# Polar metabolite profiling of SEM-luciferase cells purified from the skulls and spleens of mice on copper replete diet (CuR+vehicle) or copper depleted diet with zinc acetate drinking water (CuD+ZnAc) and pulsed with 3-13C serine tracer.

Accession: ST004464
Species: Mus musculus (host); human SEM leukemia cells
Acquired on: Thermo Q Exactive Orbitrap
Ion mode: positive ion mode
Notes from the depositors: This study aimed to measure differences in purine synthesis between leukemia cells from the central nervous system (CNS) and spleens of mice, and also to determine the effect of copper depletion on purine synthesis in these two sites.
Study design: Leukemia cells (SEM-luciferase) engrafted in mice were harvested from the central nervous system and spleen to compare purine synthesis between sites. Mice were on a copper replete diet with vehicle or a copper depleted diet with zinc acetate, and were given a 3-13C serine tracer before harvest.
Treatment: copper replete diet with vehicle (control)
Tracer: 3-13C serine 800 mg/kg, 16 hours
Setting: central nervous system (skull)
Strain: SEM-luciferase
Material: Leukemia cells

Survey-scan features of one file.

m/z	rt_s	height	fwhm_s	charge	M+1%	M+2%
175.126	863	3.1e5	27	-	-	-
175.125	863	2.6e5	18	-	-	-
710.474	863	1.0e5	19	-	-	-
229.087	863	8.8e4	21	-	-	-
617.790	863	7.9e4	22	-	-	-
70.065	864	1.8e5	30	-	-	-
175.180	864	1.0e5	35	-	-	-
468.361	864	8.7e4	94	-	-	-
621.160	865	1.2e5	14	2	63	-
157.108	865	7.7e4	23	-	-	-
204.085	865	7.3e4	153	-	-	-
187.131	866	8.4e4	21	-	-	-
119.085	868	1.8e5	13	-	-	-
185.118	868	1.2e5	15	-	-	-
709.616	869	1.3e5	19	-	-	-
621.535	871	8.8e4	5	-	-	-
161.164	871	8.1e4	143	-	-	-
163.075	872	7.3e4	33	-	-	-
118.081	873	8.4e4	7	-	-	-
828.560	875	7.2e4	8	-	-	-
101.071	876	4.5e5	86	-	-	-
119.085	876	1.9e5	20	-	-	-
714.443	876	8.6e4	13	-	-	-
163.071	882	7.8e4	41	-	-	-
181.060	882	7.1e4	16	-	-	-
828.393	883	7.6e4	15	-	-	-
621.536	894	8.7e4	21	-	-	-
828.225	895	9.0e4	13	3	76	-
262.880	896	7.7e4	178	-	-	-
119.085	897	1.8e5	8	-	-	-
118.082	901	8.1e4	41	-	-	-
617.914	903	7.6e4	18	-	-	-
119.085	909	2.2e5	21	-	-	-
828.225	910	1.3e5	15	-	-	-
356.263	912	7.3e4	13	-	-	-
429.976	919	1.8e5	18	-	-	-
828.393	919	7.8e4	28	-	-	-
456.912	921	3.3e5	21	-	-	-
434.931	921	1.5e5	16	-	-	-
554.871	921	9.0e4	19	-	-	-
621.160	928	9.2e4	13	-	-	-
119.085	932	2.3e5	18	-	-	-
254.102	932	7.6e4	80	-	-	-
827.891	936	9.5e4	28	-	-	-
142.049	936	7.3e4	47	-	-	-
675.643	937	7.6e4	11	-	-	-
254.205	937	7.4e4	104	-	-	-
227.099	938	7.3e4	53	-	-	-
710.331	939	1.5e5	94	-	-	-
828.393	942	8.7e4	11	-	-	-
337.315	944	7.2e4	27	-	-	-
89.071	945	7.9e4	36	-	-	-
424.341	945	7.7e4	94	-	-	-
237.159	945	7.5e4	16	-	-	-
119.085	947	2.4e5	21	-	-	-
712.187	947	1.1e5	11	-	-	-
621.160	947	1.0e5	8	-	-	-
710.476	947	8.9e4	24	-	-	-
139.075	947	7.2e4	26	-	-	-
100.086	948	1.0e5	61	-	-	-
240.191	948	8.9e4	91	-	-	-
160.060	951	7.7e4	13	-	-	-
712.045	954	7.8e4	14	-	-	-
268.147	955	7.4e4	51	-	-	-
714.610	956	1.2e5	12	-	-	-
709.616	956	1.0e5	19	-	-	-
200.091	956	7.7e4	91	-	-	-
202.143	956	7.5e4	53	-	-	-
709.759	957	2.0e5	15	-	-	-
618.040	957	9.4e4	73	-	-	-
798.967	957	9.2e4	31	-	-	-
228.155	957	9.2e4	134	-	-	-
208.095	958	7.7e4	87	-	-	-
256.148	959	8.0e4	48	-	-	-
127.072	961	9.8e4	104	-	-	-
230.134	961	7.9e4	163	-	-	-
710.045	963	2.3e5	51	-	-	-
621.536	963	1.2e5	44	-	-	-
274.249	963	9.3e4	78	-	-	-
710.188	964	2.2e5	46	-	-	-
432.363	964	1.2e5	77	-	-	-
283.069	964	7.2e4	11	-	-	-
710.476	967	1.3e5	19	-	-	-
324.276	967	8.3e4	113	-	-	-
397.357	967	7.3e4	77	-	-	-
284.187	968	1.3e5	61	-	-	-
183.039	968	8.8e4	100	-	-	-
163.147	968	7.2e4	66	-	-	-
325.207	969	8.2e4	90	-	-	-
283.181	969	7.8e4	106	-	-	-
258.199	969	7.2e4	95	-	-	-
339.248	970	1.8e5	58	-	-	-
712.330	970	1.1e5	11	-	-	-
399.373	970	1.0e5	68	-	-	-
415.367	970	9.7e4	79	-	-	-
210.074	970	8.7e4	100	-	-	-
242.207	970	8.5e4	255	-	-	-
150.127	970	7.5e4	94	-	-	-
166.049	970	7.4e4	77	-	-	-
431.359	971	4.5e5	80	-	-	-
243.201	971	8.2e4	95	-	-	-
229.175	971	7.8e4	95	-	-	-
119.085	972	2.3e5	13	-	-	-
709.616	972	1.1e5	32	-	-	-
316.271	972	9.1e4	86	-	-	-
150.054	972	8.8e4	62	-	-	-
285.197	974	8.9e4	124	-	-	-
236.160	974	8.2e4	162	-	-	-
301.273	974	7.9e4	132	-	-	-
183.137	974	7.3e4	80	-	-	-
296.034	975	2.9e5	74	-	-	-
289.239	975	2.5e5	78	-	-	-
340.196	975	1.1e5	82	-	-	-
217.188	975	1.1e5	49	-	-	-
118.081	975	9.0e4	68	-	-	-
257.216	976	8.4e4	96	-	-	-
194.080	976	8.1e4	95	-	-	-
225.193	976	8.0e4	103	-	-	-
240.155	976	7.4e4	140	-	-	-
202.107	976	7.2e4	77	-	-	-
383.380	977	2.7e5	39	1	27	-
709.902	977	2.6e5	58	-	-	-
436.317	977	2.0e5	80	-	-	-
168.101	977	8.3e4	166	-	-	-
118.082	977	8.3e4	52	-	-	-
208.131	977	7.7e4	26	-	-	-
180.174	977	7.3e4	22	-	-	-
621.285	978	1.2e5	59	-	-	-
828.059	980	1.3e5	32	-	-	-
617.915	980	7.7e4	8	-	-	-
324.203	981	3.5e5	80	-	-	-
330.250	981	1.2e5	81	-	-	-
144.101	981	8.3e4	214	-	-	-
147.080	981	7.2e4	9	-	-	-
273.246	982	5.5e5	64	-	-	-
119.085	982	2.3e5	8	-	-	-
143.081	982	7.8e4	138	-	-	-
172.115	982	7.6e4	53	-	-	-
828.393	983	1.2e5	42	-	-	-
710.475	983	1.0e5	8	-	-	-
370.313	983	8.5e4	112	-	-	-
132.076	983	8.4e4	124	-	-	-
258.103	983	7.2e4	11	-	-	-
167.106	984	7.5e4	50	-	-	-
254.169	985	8.3e4	40	-	-	-
337.315	988	7.9e4	42	-	-	-
176.102	989	7.9e5	32	-	-	-
119.085	989	2.5e5	26	-	-	-
146.092	989	1.4e5	54	-	-	-
180.894	991	9.2e4	206	-	-	-
220.922	1000	8.3e4	13	-	-	-
617.914	1001	8.8e4	15	-	-	-
375.918	1002	7.4e4	80	-	-	-
621.160	1010	9.3e4	27	-	-	-
828.393	1011	8.2e4	47	-	-	-
164.102	1015	3.2e5	87	-	-	-
351.921	1016	8.2e4	79	-	-	-
118.082	1020	8.2e4	20	-	-	-
179.034	1022	1.8e5	30	-	-	-
181.033	1023	8.6e4	38	-	-	-
119.085	1024	2.4e5	17	-	-	-
242.979	1029	8.4e4	15	-	-	-
621.536	1033	8.4e4	9	-	-	-
119.085	1036	2.2e5	11	-	-	-
118.082	1039	9.4e4	31	-	-	-
